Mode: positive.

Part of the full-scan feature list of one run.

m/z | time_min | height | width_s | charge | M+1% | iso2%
186.956 | 3.84 | 2.3e1 | 3 | - | - | -
114.973 | 3.84 | 9.7e0 | 4 | - | - | -
112.020 | 3.84 | 9.2e0 | 4 | - | - | -
154.964 | 3.84 | 4.9e0 | 4 | - | - | -
1162.281 | 3.86 | 2.0e1 | 3 | - | - | -
130.009 | 3.86 | 7.1e0 | 5 | - | - | -
1145.290 | 3.87 | 3.3e1 | 3 | - | - | -
593.121 | 3.89 | 9.1e0 | 3 | - | - | -
169.051 | 3.90 | 1.2e1 | 3 | - | - | -
637.120 | 3.90 | 8.1e0 | 5 | - | - | -
112.956 | 3.92 | 8.1e0 | 7 | - | - | -
696.061 | 3.92 | 7.1e0 | 4 | - | - | -
1222.327 | 3.92 | 1.5e1 | 3 | - | - | -
609.146 | 3.94 | 2.4e1 | 5 | - | - | -
186.959 | 3.96 | 3.2e1 | 9 | - | - | -
156.977 | 3.96 | 6.1e0 | 4 | - | - | -
102.012 | 3.97 | 6.7e0 | 4 | - | - | -
422.166 | 3.98 | 2.3e1 | 3 | - | - | -
117.936 | 3.98 | 9.0e0 | 4 | - | - | -
143.957 | 3.98 | 5.1e0 | 6 | - | - | -
695.099 | 3.99 | 4.1e0 | 3 | - | - | -
115.966 | 4.00 | 1.2e1 | 5 | - | - | -
112.961 | 4.00 | 1.1e1 | 5 | - | - | -
263.156 | 4.00 | 4.1e0 | 4 | - | - | -
169.979 | 4.02 | 1.0e1 | 4 | - | - | -
614.128 | 4.04 | 7.1e0 | 4 | - | - | -
1717.317 | 4.04 | 5.1e0 | 4 | - | - | -
1151.287 | 4.05 | 2.6e1 | 4 | - | - | -
568.484 | 4.06 | 3.1e1 | 3 | - | - | -
452.231 | 4.06 | 1.5e1 | 3 | - | - | -
478.566 | 4.08 | 3.1e1 | 2 | - | - | -
293.070 | 4.08 | 3.1e1 | 5 | - | - | -
341.398 | 4.08 | 1.1e1 | 4 | - | - | -
437.019 | 4.08 | 6.1e0 | 4 | - | - | -
727.209 | 4.08 | 3.6e1 | 5 | - | - | -
677.139 | 4.08 | 1.5e1 | 3 | - | - | -
182.991 | 4.08 | 5.1e0 | 5 | - | - | -
563.208 | 4.09 | 5.1e0 | 2 | - | - | -
595.165 | 4.10 | 1.2e1 | 3 | - | - | -
115.967 | 4.11 | 1.0e1 | 4 | - | - | -
139.985 | 4.11 | 7.6e0 | 6 | - | - | -
151.041 | 4.12 | 3.3e1 | 3 | - | - | -
757.195 | 4.12 | 1.4e1 | 6 | - | - | -
610.260 | 4.13 | 1.1e1 | 5 | - | - | -
100.506 | 4.13 | 8.1e0 | 3 | - | - | -
154.969 | 4.15 | 3.8e0 | 3 | - | - | -
664.073 | 4.16 | 3.6e1 | 4 | - | - | -
587.134 | 4.16 | 3.4e1 | 6 | - | - | -
570.111 | 4.16 | 7.1e0 | 3 | - | - | -
159.106 | 4.19 | 1.4e1 | 4 | - | - | -
117.946 | 4.20 | 6.2e0 | 6 | - | - | -
186.959 | 4.21 | 2.9e1 | 12 | - | - | -
757.229 | 4.21 | 1.4e1 | 4 | - | - | -
369.125 | 4.21 | 7.1e0 | 3 | - | - | -
758.215 | 4.21 | 5.1e0 | 5 | - | - | -
182.972 | 4.22 | 1.0e1 | 7 | - | - | -
139.024 | 4.23 | 4.7e0 | 4 | - | - | -
112.015 | 4.25 | 2.1e1 | 5 | - | - | -
145.928 | 4.26 | 1.2e1 | 4 | - | - | -
529.047 | 4.27 | 2.8e1 | 4 | - | - | -
325.044 | 4.28 | 1.0e1 | 4 | - | - | -
694.076 | 4.28 | 8.1e0 | 3 | - | - | -
486.022 | 4.28 | 3.0e0 | 3 | - | - | -
110.021 | 4.29 | 1.1e1 | 10 | - | - | -
531.027 | 4.29 | 8.1e0 | 4 | - | - | -
114.975 | 4.30 | 1.2e1 | 2 | - | - | -
149.956 | 4.31 | 5.2e0 | 6 | - | - | -
151.040 | 4.31 | 3.0e0 | 5 | - | - | -
815.233 | 4.34 | 9.1e0 | 3 | - | - | -
581.141 | 4.34 | 8.1e0 | 5 | - | - | -
100.508 | 4.35 | 1.0e1 | 6 | - | - | -
102.090 | 4.35 | 6.1e0 | 5 | - | - | -
171.993 | 4.36 | 1.1e1 | 4 | - | - | -
130.009 | 4.36 | 8.1e0 | 4 | - | - | -
536.210 | 4.36 | 8.1e0 | 5 | - | - | -
159.966 | 4.37 | 6.1e0 | 4 | - | - | -
179.074 | 4.38 | 3.3e1 | 3 | - | - | -
426.022 | 4.38 | 1.3e1 | 2 | - | - | -
1021.279 | 4.38 | 3.0e0 | 3 | - | - | -
566.158 | 4.39 | 2.3e1 | 5 | - | - | -
105.031 | 4.39 | 1.2e1 | 4 | - | - | -
182.978 | 4.41 | 1.2e1 | 5 | - | - | -
787.623 | 4.41 | 7.1e0 | 3 | - | - | -
652.126 | 4.41 | 6.1e0 | 4 | - | - | -
114.968 | 4.41 | 9.9e0 | 3 | - | - | -
647.167 | 4.42 | 3.3e1 | 3 | - | - | -
1303.259 | 4.42 | 2.6e1 | 3 | - | - | -
785.197 | 4.42 | 2.4e1 | 3 | - | - | -
484.244 | 4.42 | 1.5e1 | 5 | - | - | -
843.142 | 4.43 | 9.1e0 | 4 | - | - | -
117.936 | 4.44 | 9.0e0 | 4 | - | - | -
126.964 | 4.44 | 4.5e0 | 3 | - | - | -
112.015 | 4.46 | 1.7e1 | 7 | - | - | -
581.167 | 4.46 | 8.9e0 | 4 | - | - | -
155.028 | 4.46 | 8.5e0 | 3 | - | - | -
362.052 | 4.46 | 4.1e0 | 5 | - | - | -
611.175 | 4.47 | 1.8e1 | 4 | - | - | -
139.971 | 4.47 | 4.5e0 | 4 | - | - | -
339.073 | 4.48 | 1.2e1 | 2 | - | - | -
771.211 | 4.49 | 1.0e1 | 3 | - | - | -
102.089 | 4.49 | 1.0e1 | 3 | - | - | -
129.952 | 4.51 | 4.1e0 | 6 | - | - | -
716.139 | 4.52 | 1.9e1 | 2 | - | - | -
802.228 | 4.52 | 1.1e1 | 4 | - | - | -
153.007 | 4.52 | 3.0e0 | 6 | - | - | -
668.134 | 4.52 | 5.1e0 | 6 | - | - | -
682.133 | 4.53 | 3.3e1 | 3 | - | - | -
579.180 | 4.53 | 1.5e1 | 4 | - | - | -
145.931 | 4.53 | 1.0e1 | 13 | - | - | -
173.133 | 4.53 | 6.6e0 | 3 | - | - | -
100.509 | 4.54 | 1.2e1 | 6 | - | - | -
185.989 | 4.55 | 5.1e0 | 5 | - | - | -
112.020 | 4.57 | 1.5e1 | 6 | - | - | -
757.203 | 4.57 | 2.7e1 | 5 | - | - | -
143.967 | 4.57 | 1.1e1 | 4 | - | - | -
223.998 | 4.57 | 4.1e0 | 5 | - | - | -
195.108 | 4.57 | 3.0e0 | 4 | - | - | -
154.994 | 4.58 | 1.8e1 | 6 | - | - | -
111.022 | 4.59 | 3.5e1 | 6 | - | - | -
112.017 | 4.60 | 2.1e1 | 3 | - | - | -
115.968 | 4.60 | 1.4e1 | 9 | - | - | -
112.953 | 4.60 | 5.1e0 | 4 | - | - | -
159.964 | 4.61 | 1.0e1 | 7 | - | - | -
143.112 | 4.61 | 6.1e0 | 5 | - | - | -
581.149 | 4.63 | 1.9e1 | 4 | - | - | -
577.157 | 4.63 | 1.9e1 | 5 | - | - | -
611.169 | 4.63 | 1.8e1 | 6 | - | - | -
607.193 | 4.63 | 9.1e0 | 4 | - | - | -
233.085 | 4.63 | 1.9e1 | 2 | - | - | -
193.081 | 4.63 | 1.1e1 | 3 | - | - | -
521.201 | 4.64 | 3.0e1 | 5 | - | - | -
437.991 | 4.64 | 1.3e1 | 4 | - | - | -
110.020 | 4.64 | 1.2e1 | 17 | - | - | -
505.198 | 4.65 | 2.1e1 | 4 | - | - | -
597.213 | 4.65 | 6.1e0 | 4 | - | - | -
142.960 | 4.65 | 4.1e0 | 5 | - | - | -
137.064 | 4.66 | 1.6e1 | 5 | - | - | -
114.969 | 4.66 | 1.3e1 | 6 | - | - | -
609.178 | 4.67 | 2.7e1 | 2 | - | - | -
289.989 | 4.68 | 2.9e1 | 4 | - | - | -
375.008 | 4.68 | 2.6e1 | 4 | - | - | -
290.988 | 4.68 | 9.1e0 | 3 | - | - | -
565.136 | 4.72 | 1.3e1 | 3 | - | - | -
143.963 | 4.72 | 1.0e1 | 5 | - | - | -
158.004 | 4.74 | 1.1e1 | 4 | - | - | -
102.097 | 4.74 | 5.1e0 | 6 | - | - | -
577.160 | 4.75 | 2.7e1 | 5 | - | - | -
656.194 | 4.75 | 1.6e1 | 5 | - | - | -
115.973 | 4.75 | 1.3e1 | 4 | - | - | -
100.509 | 4.75 | 6.1e0 | 3 | - | - | -
344.246 | 4.77 | 6.7e0 | 3 | - | - | -
114.971 | 4.78 | 1.0e1 | 7 | - | - | -
101.510 | 4.78 | 4.1e0 | 4 | - | - | -
158.009 | 4.80 | 1.4e1 | 5 | - | - | -
171.992 | 4.80 | 1.0e1 | 10 | - | - | -
115.968 | 4.80 | 1.0e1 | 6 | - | - | -
303.881 | 4.80 | 4.2e0 | 3 | - | - | -
182.993 | 4.81 | 8.8e0 | 5 | - | - | -
373.146 | 4.81 | 7.1e0 | 4 | - | - | -
112.959 | 4.82 | 1.0e1 | 3 | - | - | -
596.179 | 4.83 | 1.3e1 | 9 | - | - | -
817.214 | 4.84 | 7.2e0 | 5 | - | - | -
159.964 | 4.84 | 7.1e0 | 5 | - | - | -
139.997 | 4.84 | 5.6e0 | 4 | - | - | -
679.092 | 4.85 | 2.2e1 | 3 | - | - | -
1595.293 | 4.85 | 2.0e1 | 3 | - | - | -
1625.310 | 4.86 | 2.3e1 | 2 | - | - | -
813.168 | 4.86 | 1.9e1 | 3 | - | - | -
834.218 | 4.86 | 1.1e1 | 3 | - | - | -
157.036 | 4.86 | 3.0e0 | 6 | - | - | -
648.082 | 4.87 | 2.6e1 | 5 | - | - | -
413.586 | 4.87 | 1.2e1 | 5 | - | - | -
824.614 | 4.87 | 1.1e1 | 3 | - | - | -
413.066 | 4.89 | 2.2e1 | 5 | - | - | -
154.989 | 4.90 | 9.1e0 | 3 | - | - | -
117.932 | 4.90 | 4.1e0 | 4 | - | - | -
915.140 | 4.90 | 3.0e0 | 5 | - | - | -
509.122 | 4.90 | 3.3e1 | 3 | - | - | -
156.966 | 4.90 | 1.0e1 | 6 | - | - | -
143.960 | 4.90 | 8.6e0 | 7 | - | - | -
866.101 | 4.90 | 3.0e0 | 4 | - | - | -
301.073 | 4.91 | 1.4e1 | 3 | - | - | -
126.967 | 4.91 | 6.1e0 | 6 | - | - | -
110.017 | 4.92 | 1.7e1 | 4 | - | - | -
463.125 | 4.92 | 1.5e1 | 4 | - | - | -
207.067 | 4.95 | 2.8e1 | 3 | - | - | -
741.218 | 4.95 | 1.8e1 | 4 | - | - | -
114.975 | 4.95 | 9.1e0 | 8 | - | - | -
117.938 | 4.95 | 8.1e0 | 4 | - | - | -
241.886 | 4.96 | 6.7e0 | 5 | - | - | -
495.127 | 4.96 | 1.2e1 | 4 | - | - | -
102.012 | 4.96 | 1.1e1 | 2 | - | - | -
169.977 | 4.99 | 1.1e1 | 7 | - | - | -
112.014 | 5.01 | 2.0e1 | 8 | - | - | -
236.945 | 5.01 | 7.1e0 | 6 | - | - | -
140.963 | 5.01 | 4.1e0 | 5 | - | - | -
112.959 | 5.02 | 1.2e1 | 3 | - | - | -
100.511 | 5.02 | 1.1e1 | 9 | - | - | -
159.959 | 5.03 | 6.1e0 | 5 | - | - | -
171.993 | 5.04 | 1.3e1 | 6 | - | - | -
655.189 | 5.05 | 3.0e1 | 4 | - | - | -
331.080 | 5.05 | 1.9e1 | 4 | - | - | -
102.089 | 5.05 | 7.8e0 | 4 | - | - | -
155.975 | 5.06 | 6.1e0 | 5 | - | - | -
171.141 | 5.06 | 3.0e0 | 4 | - | - | -
111.523 | 5.08 | 4.1e0 | 7 | - | - | -
307.102 | 5.10 | 1.5e1 | 3 | - | - | -
127.036 | 5.10 | 6.0e0 | 5 | - | - | -
111.987 | 5.11 | 1.9e1 | 6 | - | - | -
594.269 | 5.12 | 1.7e1 | 11 | - | - | -
236.937 | 5.12 | 4.1e0 | 4 | - | - | -
112.019 | 5.12 | 1.7e1 | 4 | - | - | -
569.194 | 5.13 | 2.5e1 | 4 | - | - | -
787.212 | 5.13 | 2.0e1 | 3 | - | - | -
303.890 | 5.13 | 5.1e0 | 3 | - | - | -
790.187 | 5.13 | 3.0e0 | 4 | - | - | -
128.951 | 5.14 | 3.6e1 | 4 | - | - | -
595.170 | 5.14 | 2.7e1 | 4 | - | - | -
143.961 | 5.14 | 1.0e1 | 6 | - | - | -
140.954 | 5.14 | 3.0e0 | 6 | - | - | -
111.982 | 5.15 | 1.7e1 | 5 | - | - | -
609.188 | 5.15 | 4.1e0 | 3 | - | - | -
171.157 | 5.16 | 8.1e0 | 3 | - | - | -
154.989 | 5.18 | 1.2e1 | 4 | - | - | -
139.990 | 5.18 | 8.5e0 | 4 | - | - | -
117.964 | 5.18 | 6.2e0 | 4 | - | - | -
112.515 | 5.20 | 4.1e0 | 6 | - | - | -
182.188 | 5.21 | 5.1e0 | 7 | - | - | -
208.951 | 5.21 | 3.6e0 | 5 | - | - | -
110.020 | 5.22 | 1.7e1 | 10 | - | - | -
100.013 | 5.22 | 4.1e0 | 12 | - | - | -
331.075 | 5.23 | 1.2e1 | 5 | - | - | -
158.004 | 5.23 | 1.7e1 | 13 | - | - | -
105.036 | 5.23 | 1.4e1 | 4 | - | - | -
171.996 | 5.23 | 1.2e1 | 5 | - | - | -
111.520 | 5.23 | 7.1e0 | 5 | - | - | -
263.976 | 5.24 | 1.7e1 | 4 | - | - | -
159.969 | 5.25 | 1.6e1 | 4 | - | - | -
100.511 | 5.26 | 9.2e0 | 6 | - | - | -
843.152 | 5.27 | 8.1e0 | 3 | - | - | -
143.963 | 5.28 | 9.1e0 | 5 | - | - | -
633.080 | 5.29 | 2.3e1 | 4 | - | - | -
771.233 | 5.29 | 1.3e1 | 4 | - | - | -
111.986 | 5.29 | 1.8e1 | 8 | - | - | -
587.080 | 5.29 | 7.1e0 | 5 | - | - | -
169.980 | 5.32 | 1.3e1 | 4 | - | - | -
112.516 | 5.33 | 3.0e0 | 6 | - | - | -
140.995 | 5.34 | 8.1e0 | 4 | - | - | -
113.016 | 5.34 | 4.1e0 | 6 | - | - | -
110.022 | 5.34 | 1.2e1 | 4 | - | - | -
143.953 | 5.34 | 6.1e0 | 3 | - | - | -
402.262 | 5.34 | 4.1e0 | 2 | - | - | -
115.966 | 5.36 | 1.6e1 | 9 | - | - | -
258.894 | 5.36 | 4.1e0 | 4 | - | - | -
112.961 | 5.37 | 1.4e1 | 5 | - | - | -
185.118 | 5.38 | 6.1e0 | 4 | - | - | -
241.878 | 5.38 | 5.1e0 | 5 | - | - | -
131.968 | 5.39 | 6.1e0 | 2 | - | - | -
116.980 | 5.41 | 2.0e0 | 2 | - | - | -
130.009 | 5.42 | 8.1e0 | 4 | - | - | -
114.972 | 5.43 | 1.2e1 | 5 | - | - | -
469.043 | 5.43 | 5.1e0 | 3 | - | - | -
262.862 | 5.43 | 3.0e0 | 4 | - | - | -
139.025 | 5.44 | 4.1e0 | 4 | - | - | -
139.986 | 5.45 | 1.0e1 | 5 | - | - | -
102.086 | 5.45 | 5.1e0 | 4 | - | - | -
110.018 | 5.46 | 1.6e1 | 15 | - | - | -
145.933 | 5.46 | 1.4e1 | 8 | - | - | -
125.963 | 5.46 | 8.1e0 | 3 | - | - | -
176.972 | 5.46 | 3.0e0 | 5 | - | - | -
184.976 | 5.47 | 9.1e0 | 3 | - | - | -
211.099 | 5.47 | 6.1e0 | 4 | - | - | -
744.215 | 5.49 | 3.1e1 | 3 | - | - | -
110.022 | 5.49 | 1.6e1 | 5 | - | - | -
112.966 | 5.50 | 1.0e1 | 9 | - | - | -
685.135 | 5.50 | 6.1e0 | 5 | - | - | -
102.090 | 5.50 | 4.1e0 | 3 | - | - | -
331.085 | 5.51 | 3.5e1 | 5 | - | - | -
759.225 | 5.52 | 2.1e1 | 3 | - | - | -
516.174 | 5.54 | 2.2e1 | 4 | - | - | -
772.175 | 5.54 | 7.9e0 | 4 | - | - | -
100.507 | 5.55 | 1.0e1 | 7 | - | - | -
143.960 | 5.55 | 9.1e0 | 3 | - | - | -
112.018 | 5.56 | 2.1e1 | 20 | - | - | -
111.980 | 5.57 | 1.6e1 | 5 | - | - | -
171.999 | 5.57 | 1.3e1 | 6 | - | - | -
116.970 | 5.59 | 3.0e0 | 4 | - | - | -
114.971 | 5.60 | 1.3e1 | 7 | - | - | -
149.954 | 5.61 | 6.1e0 | 3 | - | - | -
743.217 | 5.61 | 5.1e0 | 5 | - | - | -
100.508 | 5.62 | 1.1e1 | 2 | - | - | -
156.977 | 5.62 | 1.1e1 | 6 | - | - | -
111.523 | 5.62 | 9.1e0 | 3 | - | - | -
236.167 | 5.62 | 8.1e0 | 5 | - | - | -
171.159 | 5.62 | 4.1e0 | 5 | - | - | -
155.999 | 5.62 | 3.0e0 | 4 | - | - | -
155.967 | 5.63 | 3.0e0 | 6 | - | - | -
159.968 | 5.64 | 1.0e1 | 3 | - | - | -
112.957 | 5.64 | 1.0e1 | 8 | - | - | -
177.052 | 5.64 | 4.1e0 | 5 | - | - | -
143.961 | 5.66 | 9.1e0 | 3 | - | - | -
117.963 | 5.66 | 5.1e0 | 4 | - | - | -
145.932 | 5.68 | 1.2e1 | 4 | - | - | -
149.957 | 5.68 | 9.3e0 | 3 | - | - | -
100.012 | 5.68 | 4.1e0 | 3 | - | - | -
159.962 | 5.69 | 1.2e1 | 4 | - | - | -
139.996 | 5.70 | 1.1e1 | 4 | - | - | -
711.192 | 5.70 | 9.8e0 | 5 | - | - | -
115.968 | 5.71 | 1.7e1 | 8 | - | - | -
741.190 | 5.71 | 1.2e1 | 5 | - | - | -
236.166 | 5.71 | 7.9e0 | 6 | - | - | -
112.965 | 5.72 | 6.1e0 | 4 | - | - | -
100.510 | 5.72 | 1.2e1 | 6 | - | - | -
140.998 | 5.72 | 7.1e0 | 6 | - | - | -
184.981 | 5.73 | 9.1e0 | 7 | - | - | -
171.998 | 5.74 | 1.6e1 | 8 | - | - | -
102.015 | 5.75 | 1.2e1 | 3 | - | - | -
102.094 | 5.76 | 9.1e0 | 4 | - | - | -
331.086 | 5.77 | 3.5e1 | 4 | - | - | -
156.970 | 5.77 | 1.4e1 | 4 | - | - | -
102.089 | 5.78 | 8.1e0 | 5 | - | - | -
112.960 | 5.79 | 1.0e1 | 2 | - | - | -
659.196 | 5.80 | 6.1e0 | 5 | - | - | -
149.954 | 5.82 | 1.0e1 | 5 | - | - | -
201.007 | 5.82 | 4.0e0 | 3 | - | - | -
158.007 | 5.83 | 1.6e1 | 8 | - | - | -
169.979 | 5.83 | 1.9e1 | 5 | - | - | -
125.968 | 5.83 | 6.1e0 | 3 | - | - | -
145.932 | 5.87 | 1.1e1 | 4 | - | - | -
102.035 | 5.87 | 4.5e0 | 4 | - | - | -
112.956 | 5.93 | 8.1e0 | 6 | - | - | -
1027.274 | 5.93 | 6.1e0 | 5 | - | - | -
258.885 | 5.94 | 5.1e0 | 4 | - | - | -
171.993 | 5.95 | 1.7e1 | 5 | - | - | -
112.961 | 5.95 | 1.7e1 | 6 | - | - | -
114.973 | 5.95 | 1.3e1 | 8 | - | - | -
111.522 | 5.95 | 1.2e1 | 2 | - | - | -
1137.272 | 5.96 | 1.3e1 | 5 | - | - | -
201.001 | 5.96 | 9.0e0 | 4 | - | - | -
1310.038 | 5.96 | 3.0e0 | 3 | - | - | -
182.984 | 5.98 | 9.0e0 | 4 | - | - | -
158.002 | 6.00 | 1.5e1 | 6 | - | - | -
112.017 | 6.00 | 2.7e1 | 9 | - | - | -
169.975 | 6.00 | 1.4e1 | 5 | - | - | -
111.983 | 6.02 | 2.1e1 | 8 | - | - | -
115.967 | 6.02 | 1.6e1 | 11 | - | - | -
154.997 | 6.05 | 2.0e1 | 4 | - | - | -
659.192 | 6.05 | 1.9e1 | 5 | - | - | -
112.962 | 6.05 | 1.2e1 | 5 | - | - | -
100.012 | 6.05 | 4.1e0 | 10 | - | - | -
100.509 | 6.07 | 1.7e1 | 6 | - | - | -
102.097 | 6.07 | 1.0e1 | 6 | - | - | -
156.969 | 6.09 | 1.1e1 | 6 | - | - | -
130.008 | 6.11 | 8.1e0 | 4 | - | - | -
207.066 | 6.11 | 1.0e1 | 4 | - | - | -
671.194 | 6.12 | 1.8e1 | 5 | - | - | -
154.997 | 6.13 | 1.7e1 | 4 | - | - | -
145.929 | 6.13 | 1.2e1 | 5 | - | - | -
777.219 | 6.14 | 7.1e0 | 3 | - | - | -
115.967 | 6.16 | 1.2e1 | 4 | - | - | -
113.011 | 6.16 | 6.1e0 | 9 | - | - | -
112.516 | 6.16 | 5.1e0 | 3 | - | - | -
139.988 | 6.17 | 1.6e1 | 6 | - | - | -
117.964 | 6.17 | 7.1e0 | 7 | - | - | -
145.936 | 6.19 | 1.2e1 | 4 | - | - | -
142.997 | 6.19 | 4.1e0 | 4 | - | - | -
111.520 | 6.20 | 9.1e0 | 5 | - | - | -
124.961 | 6.20 | 5.1e0 | 5 | - | - | -
101.007 | 6.20 | 4.1e0 | 4 | - | - | -
557.172 | 6.22 | 3.1e1 | 4 | - | - | -
158.003 | 6.22 | 1.8e1 | 7 | - | - | -
156.967 | 6.22 | 1.2e1 | 5 | - | - | -
102.090 | 6.22 | 7.1e0 | 7 | - | - | -
877.255 | 6.22 | 2.0e0 | 4 | - | - | -
115.963 | 6.23 | 1.7e1 | 4 | - | - | -
796.234 | 6.23 | 4.1e0 | 5 | - | - | -
130.009 | 6.24 | 1.0e1 | 4 | - | - | -
100.009 | 6.25 | 4.1e0 | 6 | - | - | -
205.071 | 6.25 | 2.0e0 | 3 | - | - | -
147.968 | 6.26 | 4.1e0 | 5 | - | - | -
303.889 | 6.27 | 1.1e1 | 6 | - | - | -
111.983 | 6.28 | 2.3e1 | 10 | - | - | -
102.130 | 6.28 | 3.0e0 | 4 | - | - | -
117.966 | 6.29 | 9.1e0 | 4 | - | - | -
187.966 | 6.29 | 7.1e0 | 5 | - | - | -
159.966 | 6.30 | 1.6e1 | 6 | - | - | -
149.953 | 6.30 | 7.7e0 | 4 | - | - | -
131.978 | 6.30 | 5.1e0 | 4 | - | - | -
139.994 | 6.31 | 1.5e1 | 4 | - | - | -
613.152 | 6.31 | 1.0e1 | 3 | - | - | -
182.980 | 6.32 | 1.6e1 | 5 | - | - | -
112.018 | 6.33 | 3.2e1 | 8 | - | - | -
165.989 | 6.33 | 7.1e0 | 5 | - | - | -
197.161 | 6.33 | 4.1e0 | 5 | - | - | -
145.933 | 6.33 | 1.5e1 | 4 | - | - | -
112.960 | 6.34 | 1.3e1 | 14 | - | - | -
102.093 | 6.35 | 1.2e1 | 8 | - | - | -
669.183 | 6.36 | 2.0e1 | 3 | 1 | 42 | -
110.018 | 6.36 | 1.9e1 | 15 | - | - | -
208.944 | 6.36 | 6.1e0 | 5 | - | - | -
